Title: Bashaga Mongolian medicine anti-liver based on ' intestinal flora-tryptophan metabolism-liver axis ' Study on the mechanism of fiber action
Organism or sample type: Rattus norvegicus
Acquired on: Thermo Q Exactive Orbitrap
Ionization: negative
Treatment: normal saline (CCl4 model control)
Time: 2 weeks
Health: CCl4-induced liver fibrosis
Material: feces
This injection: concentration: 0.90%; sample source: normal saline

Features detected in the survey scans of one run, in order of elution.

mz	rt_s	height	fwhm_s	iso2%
421.307	294	1.1e5	9	-
435.275	294	1.0e5	13	-
357.174	294	9.8e4	11	-
469.226	294	9.4e4	11	-
619.257	294	6.4e4	13	-
177.091	294	6.0e4	9	-
457.283	294	5.3e4	9	-
395.153	294	4.5e4	11	-
209.154	294	3.1e4	13	-
132.055	294	3.0e4	20	-
542.317	294	2.9e4	9	-
123.019	294	2.7e4	20	-
381.228	294	2.0e4	35	-
138.030	294	1.9e4	17	-
487.307	297	2.2e5	11	-
389.270	297	1.4e5	11	-
475.307	297	1.0e5	39	-
591.319	297	9.3e4	11	-
285.126	297	9.2e4	13	-
656.329	297	6.6e4	9	-
495.296	297	6.0e4	11	-
360.715	297	5.4e4	28	-
213.883	297	4.3e4	11	-
521.258	297	4.3e4	15	-
568.302	297	3.2e4	15	-
326.830	297	2.3e4	22	-
293.124	297	2.3e4	9	-
651.411	299	3.0e5	11	-
515.302	299	2.1e5	11	-
251.092	299	2.0e5	9	-
498.289	299	1.9e5	9	-
777.312	299	1.8e5	7	-
243.160	299	1.1e5	9	-
179.107	299	8.5e4	9	-
501.286	299	6.6e4	11	-
291.741	299	3.2e4	22	-
113.023	299	2.7e4	55	-
138.019	299	2.4e4	24	-
222.913	299	2.3e4	28	-
553.375	299	2.2e4	13	-
